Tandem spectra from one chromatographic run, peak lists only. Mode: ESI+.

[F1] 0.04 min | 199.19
171.0407 999
93.9863 570
125.1298 382
183.8503 290
100.0793 288
122.1403 283
107.9696 234
128.9900 226
86.0962 200
88.0089 175
110.0304 152
180.8603 135
86.9537 88
66.8905 83
166.9435 71
115.0315 71
114.0480 61
165.9474 56

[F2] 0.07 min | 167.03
149.0684 999
139.0949 129
124.8975 51
123.0577 31
94.9707 27
106.9521 24

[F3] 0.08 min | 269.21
213.0364 999
253.0463 341
212.0276 320
240.9433 80
254.0606 79
250.9717 67
129.0738 53
252.2041 42
209.0738 42
138.9251 40
164.8791 33
137.1708 28
227.1127 28
223.1564 23
225.2139 22

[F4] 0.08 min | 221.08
72.9539 999
205.0605 841
203.0284 366
165.1440 282
175.1233 242
193.1682 222
179.1061 187
132.9932 139
162.1699 122
150.8925 115
201.0038 71
203.8400 69
155.1968 39
185.0286 34
150.0448 22

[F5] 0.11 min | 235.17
179.1814 999
217.0117 87
207.1467 76
206.0459 65
123.0266 61
192.0755 38
163.1368 38
199.2318 35
191.0075 33
189.0912 25
173.9859 24

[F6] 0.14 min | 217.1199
174.9991 999
176.0342 666
190.1094 625
177.0041 410
200.0574 370
189.1207 335
132.9866 186
202.0044 180
199.0660 148
161.0119 129
149.0529 109
201.0263 105
133.9940 93
171.9063 90
174.0142 80
134.9437 75
188.0533 74
121.0333 64

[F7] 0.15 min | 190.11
163.0635 999
149.0181 962
149.9303 499
173.0488 395
148.0086 354
162.0385 225
147.0161 155
122.8687 148
111.1309 80
172.1148 78
134.0135 60
106.9573 60
137.0383 54
145.9498 52
174.9584 51
108.1357 49
161.1086 38
111.9857 27

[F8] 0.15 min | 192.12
150.9975 999
150.0282 726
175.0094 658
109.9489 503
149.0025 467
164.9947 419
164.0157 390
111.9524 323
152.0106 316
59.9278 293
174.0103 216
108.9392 193
136.0250 146
123.9723 123
132.9802 116
170.9821 112
163.1294 100
125.0851 95

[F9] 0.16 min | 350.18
309.1095 999
241.0797 999
308.1275 807
333.1024 648
217.0295 559
267.0567 458
323.1438 432
332.1814 346
307.0325 334
268.1212 330
266.1127 327
310.0714 272
329.2599 255
322.0548 253
242.0949 214
109.9415 205
175.9931 195
294.1292 188

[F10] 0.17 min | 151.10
109.9314 999
108.9094 866
110.9391 531
67.8931 480
124.0218 450
122.9562 446
133.0950 278
133.8815 202
129.9368 106
94.9392 77
106.9439 48
104.9778 41
121.8829 36
68.9413 35
81.9254 32
120.9949 32
108.0091 30
88.9357 30

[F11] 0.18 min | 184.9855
140.9145 999
143.9113 959
167.0614 579
142.9786 179
139.9425 108
157.0588 101
138.9424 95
141.9919 83
125.0327 73
149.0264 73
153.0135 68
168.0798 54
112.9171 51
126.1102 48
111.0003 37
166.0651 37
163.9774 29
156.0236 29

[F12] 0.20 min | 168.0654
125.9356 999
149.9484 356
140.0230 95
123.9338 89
137.9929 82
97.9494 39
127.0112 38
107.8875 36
150.9391 33
122.0120 28
124.9863 23

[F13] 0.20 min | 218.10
167.9453 999
185.9407 622
199.9622 493
176.8672 436
126.0138 231
137.9868 215
218.1023 202
176.0829 177
190.0413 153
175.1244 59
174.0373 55
200.9641 52
157.9798 51
159.0038 48
190.9615 44
172.0223 43
182.0690 26
139.9465 26

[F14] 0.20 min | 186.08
167.9926 999
125.9329 300
143.9733 280
138.0298 109
141.9423 101
140.0013 63
126.9577 63
154.0290 49
113.9302 41
156.0352 39
158.0146 37
59.9697 33
97.9286 23
145.0345 21

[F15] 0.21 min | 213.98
172.8649 999
196.0441 637
127.9495 404
172.0430 273
186.0244 194
194.9994 192
168.0150 185
157.9795 154
197.0036 126
171.0477 117
184.0188 96
185.1658 96
181.8822 91
154.0298 89
169.9614 80
154.8975 71
137.9848 59
125.0571 54

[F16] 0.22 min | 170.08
127.9442 999
151.9630 935
109.9702 268
110.9554 148
141.9611 105
123.8972 72
152.9937 72
125.9337 56
81.9509 49
137.9041 40
97.9451 39
149.0633 35
125.0520 25
139.8846 25
126.9370 24
87.8623 20

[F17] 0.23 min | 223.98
182.8608 999
205.0726 429
206.0485 427
163.1352 163
181.0865 146
181.9823 145
177.1253 138
195.2112 122
178.0012 117
196.0170 115
164.1230 114
206.9930 112
164.9391 83
150.0657 67
128.0869 66
148.9909 65
178.9772 65
180.0060 63

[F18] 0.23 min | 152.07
109.9291 999
82.9209 313
133.9473 272
123.9565 178
110.8545 135
135.1078 103
108.8865 56
124.9323 36
95.9812 26
112.1025 22
130.8713 21

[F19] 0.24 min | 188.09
169.9969 999
125.9074 658
145.9653 300
141.9514 274
127.8719 233
160.0896 162
155.9954 156
147.0455 144
144.0139 114
171.0731 93
59.9865 73
152.1143 70
83.9429 51
129.0380 50
173.0897 48
109.9281 44
110.9823 44
145.0469 43

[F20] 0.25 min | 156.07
113.9526 999
137.9366 712
109.9093 289
127.9995 174
95.9038 107
138.9700 101
114.9366 71
96.8838 49
86.0192 37
110.9308 35
99.9200 32
94.8629 27
112.0963 26
126.0672 24
59.9017 21
112.9814 20
84.0001 20

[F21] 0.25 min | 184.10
142.0151 999
165.9666 573
142.8214 322
123.9494 215
152.0969 129
156.0172 128
124.9550 100
166.9661 87
137.9756 85
112.0403 76
114.0015 50
139.9686 46
128.0353 41
110.0147 38
138.9821 36
141.0581 27
125.9901 21

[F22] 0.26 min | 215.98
174.8737 999
197.9932 558
188.0356 303
197.0015 222
173.9945 204
199.1094 170
170.1165 142
173.0612 137
155.9827 119
172.0861 104
141.9352 97
187.1585 88
180.1700 74
184.0669 71
145.1181 63
157.0951 58
171.0887 51
159.9726 50

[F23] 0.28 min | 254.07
236.0082 999
148.0404 506
161.9658 373
129.9537 335
101.9688 320
235.0520 293
179.9882 280
212.0844 278
212.9737 273
226.0833 253
208.0525 216
114.0686 175
237.0480 159
208.9965 155
116.0207 153
194.1318 141
211.0625 129
193.0808 116

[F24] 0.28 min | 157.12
138.9734 999
114.9879 143
96.9428 143
124.9410 133
111.0281 124
121.0132 116
115.8483 114
128.9354 92
140.0204 67
112.9167 45
126.9009 36
113.9856 32
101.0813 28
69.0007 28
83.0563 24
80.8821 23
112.0670 21

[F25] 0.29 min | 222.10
204.0996 999
147.9739 452
179.9391 206
193.9801 183
129.9321 155
87.9537 131
176.0470 130
116.0143 115
180.9082 109
162.0248 105
204.9949 105
202.9951 94
178.1556 75
179.0856 67
207.0900 64
177.1203 60
166.1271 56
193.0721 52

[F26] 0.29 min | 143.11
124.9848 999
96.9400 226
110.9688 150
101.8991 119
114.9214 85
83.0189 74
100.8657 66
98.8714 61
125.9350 49
106.9883 42
70.9692 38
85.0009 29
99.9943 24
68.9649 21

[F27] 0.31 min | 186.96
145.8399 999
169.0162 900
167.9382 433
142.9022 388
124.9229 379
114.8698 316
125.9339 279
127.0373 196
154.9939 192
144.9500 179
96.8630 163
144.0787 161
159.0766 148
141.1041 125
154.0850 105
128.0605 76
163.9479 74
169.9924 70

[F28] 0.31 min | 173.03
154.9794 999
144.9169 266
141.0297 203
126.9372 168
113.0690 160
156.0575 91
110.9821 90
130.1171 77
130.8990 75
137.1348 71
116.0455 71
152.0268 68
98.9506 67
113.9681 64
129.0226 60
127.9522 53
89.0345 36
115.0045 34

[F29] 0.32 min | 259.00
218.0100 999
241.0210 533
230.9479 280
217.0291 252
240.0124 206
228.9653 154
213.2145 149
199.1356 142
230.0737 101
235.7336 96
215.1571 85
214.1212 71
223.0043 65
227.0652 57
242.1145 57
162.1302 54
216.0719 49
226.0031 48

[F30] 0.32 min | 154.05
111.9051 999
135.9951 588
154.0527 374
125.9855 304
112.9828 106
137.0766 84
109.9083 58
107.8694 56
132.9647 53
94.9468 50
110.9555 46
127.0841 44
83.9798 42
97.9341 35
123.1016 32
108.9942 31
96.0179 25

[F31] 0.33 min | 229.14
210.9988 999
187.9570 247
146.9581 234
186.8604 155
128.9833 130
193.0509 88
201.2247 87
212.0730 83
182.9825 83
169.0235 81
140.9503 57
172.8865 51
185.1438 43
184.1612 42
110.9041 28
170.0659 28
197.0897 27
214.1049 23

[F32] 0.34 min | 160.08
141.9560 999
115.9187 400
142.9675 398
97.9182 284
132.0009 216
100.0094 196
114.0612 187
117.9068 166
128.1248 146
118.8474 109
111.9188 92
114.9840 66
96.8678 65
87.9564 56
127.1263 53
98.9160 43
103.0684 41
74.0988 40

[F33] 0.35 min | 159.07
140.9662 999
96.8693 759
101.9370 333
126.9130 271
112.9333 241
116.8377 149
98.9198 132
131.1579 110
102.9890 107
117.9289 91
138.1821 88
115.9258 83
80.9539 46
113.9095 46
141.9691 41
88.0352 39
56.8931 38
108.9636 35

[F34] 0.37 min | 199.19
181.0502 999
157.9263 386
163.1477 296
152.9402 156
139.0683 99
156.9269 91
167.0199 82
181.9976 82
171.0369 68
106.9469 67
111.0694 62
81.0044 52
82.8753 49
124.9516 46
156.0763 46
97.9929 44
153.9324 43
115.0555 42

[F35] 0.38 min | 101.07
82.8839 999
72.9207 102
74.0330 79

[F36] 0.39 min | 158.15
116.8610 999
139.9507 734
102.0004 702
115.9841 304
106.9273 204
130.0039 98
111.9530 92
98.0681 88
126.0286 68
141.0753 65
88.0332 56
99.1237 52
114.8443 46
57.0107 36
83.9200 35
96.8681 33
114.0112 32
113.0013 25

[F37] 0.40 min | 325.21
269.1457 999
306.9903 257
268.0862 252
279.1249 64
297.1758 27
309.1470 27
211.0840 25

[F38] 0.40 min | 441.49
399.9993 999
405.3576 971
395.8388 955
351.0626 798
387.1270 676
396.8489 585
422.9891 561
414.0989 520
287.3055 454
335.8195 454
424.0690 366
402.3917 333
382.7385 314
313.2079 255
271.9622 249
296.2840 221
371.8581 214
240.1176 196

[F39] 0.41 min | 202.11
183.9685 999
160.8800 342
169.9485 247
159.9737 239
125.9562 233
174.0298 225
155.9621 185
142.0848 164
185.0911 161
139.9736 124
125.0438 100
128.9632 86
157.8559 83
113.9639 82
166.0529 77
129.8911 73
113.0197 64
154.0808 63

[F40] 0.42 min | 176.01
147.9390 999
157.9998 943
130.0255 556
133.9454 530
158.9694 355
134.9803 355
157.0013 283
148.9791 140
131.9458 127
108.0042 123
132.9766 117
147.1329 111
89.0573 106
131.1304 101
140.1411 98
164.0220 88
144.1264 72
120.0448 72

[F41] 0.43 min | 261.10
219.0405 999
243.0793 981
156.0002 536
215.1333 364
201.0801 227
218.0856 216
233.1086 213
242.1666 156
225.2421 124
219.8672 118
217.1078 112
244.0268 107
189.0105 105
232.1502 71
157.0619 68
234.1718 56
214.2202 52
138.9646 52

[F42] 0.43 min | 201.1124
182.9765 999
128.8938 617
160.0015 377
158.9775 161
110.9218 141
173.0732 134
141.0902 89
154.9884 78
165.0641 69
184.0669 66
156.9235 63
157.9851 58
156.1248 54
147.0305 53
169.0254 45
142.1483 38
84.9943 31
151.0988 29

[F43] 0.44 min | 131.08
112.9342 999
113.9895 551
84.8697 475
89.8622 451
86.8980 160
73.9608 153
109.9447 113
88.9975 77
100.9321 68
85.8935 52
102.9433 49
87.9316 45
104.0192 30
71.0832 27
74.9676 25

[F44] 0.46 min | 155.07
136.9815 999
113.9040 587
108.9945 398
126.9451 327
94.9542 200
112.9697 195
98.8880 114
137.8666 109
111.0191 105
123.0764 77
112.0629 70
96.9863 55
73.0340 51
118.9773 39
95.9456 31
109.9013 28
84.9349 25
67.0191 25

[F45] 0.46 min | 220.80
203.0120 999
202.0730 414
178.0582 310
192.0955 217
175.0819 206
179.0789 199
193.1594 190
161.0118 159
177.0151 118
189.1389 113
204.1548 110
161.9975 78
164.9972 76
110.9477 69
138.9970 66
176.1742 61
151.0035 59
163.1326 56

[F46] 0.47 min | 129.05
82.9104 999
86.9090 725
96.8646 494
100.8903 365
111.9264 332
101.8780 258
87.8984 162
86.0528 139
84.0519 54
71.9456 45
70.9720 42
56.9800 39

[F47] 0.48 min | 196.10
178.0169 999
153.9967 674
154.8358 584
179.1120 265
168.0218 256
149.9426 198
160.9106 167
163.9365 147
136.9980 146
151.9865 145
135.9354 135
121.8418 110
140.1146 80
150.9575 69
128.0834 62
110.0690 60
138.0146 58
153.0629 51

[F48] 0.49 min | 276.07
258.1414 999
248.2022 211
231.1016 201
259.1715 191
230.0659 165
257.2197 161
215.9547 155
231.9644 150
214.0469 146
216.9770 106
215.1253 98
233.9941 87
249.1822 79
232.9982 75
244.0644 72
179.1712 65
124.0257 51
188.1701 49

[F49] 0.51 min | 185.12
167.0439 999
149.0900 333
143.8115 144
142.9099 140
140.9178 140
168.1499 97
124.9314 86
138.9231 80
152.9142 76
157.1296 67
125.9683 63
142.0028 47
96.9417 41
109.0179 33
185.1231 33
123.1504 33
92.8882 32
121.0045 32

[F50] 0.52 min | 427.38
269.0258 999
286.8067 275
128.9732 263
149.1421 216
408.7482 179
268.0840 179
345.1750 157
381.8582 152
385.8167 128
297.1196 122
305.1557 116
272.0367 73
335.2917 42
141.0245 32
285.0531 31
152.8867 25
233.1221 23

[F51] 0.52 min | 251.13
233.0705 999
205.1258 454
191.0272 171
222.9844 126
209.0552 95
233.9554 86
179.1545 78
205.9912 70
193.0902 70
188.9827 68
206.9147 66
231.7317 66
210.0065 65
204.1131 55
218.9697 50
195.0728 49
192.1703 49
178.1055 48

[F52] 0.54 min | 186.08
168.0267 999
143.9530 277
125.9653 233
141.9192 92
138.0158 86
126.8942 84
140.0276 64
154.0199 49
169.1111 49
158.0708 36
114.0257 31
149.9802 30
59.9346 26
130.1003 26

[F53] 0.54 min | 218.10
167.8917 999
185.9276 648
199.9860 624
176.8221 327
190.0960 252
126.0589 223
137.8971 210
201.0864 201
176.0840 138
172.0543 107
174.9168 58
174.1179 50
83.9190 50
182.0481 49
159.1747 41
156.0367 41
136.1561 40
162.1115 35

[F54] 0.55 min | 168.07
125.9242 999
149.9156 378
139.9992 90
123.9370 68
137.9946 49
107.9173 39
111.9487 36
98.0314 35
122.1030 34
150.9865 31
127.0929 28
109.0324 24

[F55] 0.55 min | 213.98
196.0949 999
172.8725 728
195.0112 552
127.9894 503
157.9774 307
186.0222 256
172.0418 220
154.0405 215
168.0929 195
177.0800 168
185.1654 165
197.1182 137
170.0491 115
154.9640 96
182.0218 82
197.9922 72
114.0954 71
121.0729 69

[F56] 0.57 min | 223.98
205.0743 999
205.9876 896
182.9135 859
162.9183 375
128.0403 355
130.0237 355
164.9823 249
178.1473 248
182.0458 225
194.9514 220
177.1130 218
181.0771 185
164.0850 182
196.1651 147
180.1831 128
148.9010 128
207.1124 102
153.0707 97

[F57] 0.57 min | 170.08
151.9855 999
127.9637 963
109.9011 223
111.0223 117
123.9846 115
141.9774 107
153.0220 99
125.9378 72
138.1154 46
98.0192 43
125.0510 35
111.9563 30
87.9411 29
82.0484 23
126.9931 22
140.0506 22
59.9007 22

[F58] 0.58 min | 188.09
169.9954 999
126.0123 361
141.9755 336
170.9978 288
188.0879 209
145.9583 191
127.9777 166
160.0227 135
144.1182 75
128.9121 70
156.0591 62
84.0206 51
143.0053 46
111.0244 43
151.9071 43
109.9597 42
113.9545 41
161.1292 41

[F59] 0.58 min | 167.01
124.9634 999
110.9629 580
149.0267 466
125.8715 418
150.0018 157
139.0729 156
140.0122 101
121.1150 97
107.0788 60
123.0759 60
123.9577 35
134.9699 33
108.9622 32
158.0460 29
96.9671 25
92.9791 20

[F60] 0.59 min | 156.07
113.9017 999
137.9934 743
109.9235 292
127.9200 203
95.9409 112
138.9673 82
110.9097 65
96.9128 48
114.9719 42
123.9305 37
112.9696 36
125.9486 29
100.1089 29
97.9663 28
83.9612 26
141.1035 24

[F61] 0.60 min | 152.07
109.9671 999
133.9573 337
82.9443 254
124.0377 234
110.9383 200
125.0697 151
135.0696 93
108.8890 63
95.9094 50
112.0473 44
130.9276 38
106.9446 34
90.0879 20

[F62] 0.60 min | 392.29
149.0280 999
374.1429 449
280.0736 427
167.0590 222
263.1075 215
325.9366 172
375.3019 170
347.3251 126
279.0951 119
206.0335 98
277.9963 76
168.1363 76
359.8410 58
352.1194 55
276.1248 48
344.3580 40
356.1161 37
189.1160 36

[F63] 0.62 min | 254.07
148.1144 999
236.0851 693
162.0607 657
180.0239 467
129.9067 348
101.9958 309
235.1003 286
237.0228 256
169.9459 226
212.0872 169
212.9320 155
196.9752 149
225.9413 131
195.0671 125
208.1407 120
209.1990 100
194.0363 98
114.0862 91

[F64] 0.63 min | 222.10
203.9745 999
147.9951 712
129.9510 240
180.0116 205
115.9772 175
87.9401 138
194.2054 125
207.0324 103
178.0705 94
162.1349 88
176.1412 72
144.0916 60
98.0029 60
181.0010 57
147.0461 56
204.9614 53
166.0583 42
158.0175 39

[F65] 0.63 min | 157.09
139.0049 999
110.9502 153
114.8767 109
96.9463 97
120.9700 96
128.9284 83
124.9730 74
112.9926 46
139.9261 42
114.0203 39
116.0290 38
94.8957 36
93.0446 35
100.9473 21
138.0767 20

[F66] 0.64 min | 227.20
209.0547 999
154.8717 185
167.9787 166
199.0777 159
181.1225 153
166.9827 139
182.9767 111
185.8555 107
210.1043 107
185.0441 98
120.9871 66
195.1488 66
183.9589 64
182.1383 56
158.8905 44
134.9661 40
96.9666 39
153.1775 39

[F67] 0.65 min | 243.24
225.0193 999
198.2040 618
215.0179 402
196.9488 254
201.0803 158
198.9962 147
202.1202 133
211.0774 132
207.1310 130
226.0696 96
183.9465 79
187.0625 63
183.0414 59
215.9729 57
169.0788 53
172.0835 53
155.1205 52
193.1107 52

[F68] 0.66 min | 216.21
197.9993 999
174.9135 865
199.1503 495
174.0779 279
188.1578 264
155.9951 204
183.9669 162
172.1334 137
142.0596 111
170.1393 105
201.1189 102
170.9631 95
180.0727 77
139.0388 69
126.0440 63
128.0956 52
152.1203 47
157.0630 47

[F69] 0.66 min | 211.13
192.9827 999
169.0461 451
183.1278 245
164.9180 207
150.9651 138
194.0597 112
179.0633 84
126.0754 75
170.0173 74
153.0465 73
167.2096 73
155.1099 66
183.9966 66
136.9427 60
175.0067 58
80.8988 47
146.9923 46
148.9313 46

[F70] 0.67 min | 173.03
131.9016 999
154.9901 269
130.0495 137
112.9862 78
141.0579 75
116.0716 47
156.0698 45
144.9186 41
130.9537 33
116.9830 28
126.9816 25

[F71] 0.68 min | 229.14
211.0814 999
146.9622 221
129.0378 188
229.1431 188
187.9394 162
193.0719 133
201.1136 85
187.0138 77
183.0871 67
170.0247 61
169.1872 42
212.0289 42
213.9878 41
151.0159 38
159.1817 28
155.0340 25
140.8848 22
183.9473 21

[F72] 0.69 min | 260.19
156.0136 999
218.1259 536
242.0508 297
218.9109 142
200.0047 120
243.1615 117
232.0052 116
214.1428 83
201.0833 48
168.0375 40
228.0295 40
241.1434 34
204.1168 33
173.9655 31
190.1223 29
181.8602 29
202.1893 26
138.0157 25

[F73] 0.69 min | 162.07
119.8869 999
118.9714 386
144.0035 140
137.9472 75
115.8739 68
144.9702 58
71.9245 54
134.0231 45
125.9624 36
86.0469 32
88.0187 29
136.8836 27
80.9574 22

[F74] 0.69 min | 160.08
141.9939 999
143.0975 297
114.0033 199
98.0351 179
118.0894 122
127.9911 98
100.0078 77
123.9783 63
118.9121 53
85.9398 50
116.0391 46
86.8845 44
104.1221 40
95.9743 38
58.9953 38
116.9714 37
132.0547 32
101.0333 29

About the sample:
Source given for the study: Coral reef sea water
Acquired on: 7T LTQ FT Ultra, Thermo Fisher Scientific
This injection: treatment: off reef seawater; setting: near-shore hard bottom reef; material: seawater dissolved organic matter extract; method: reverse phase LC, positive ESI, FT-ICR
Study: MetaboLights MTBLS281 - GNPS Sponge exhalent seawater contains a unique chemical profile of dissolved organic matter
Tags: Coral reef sea water
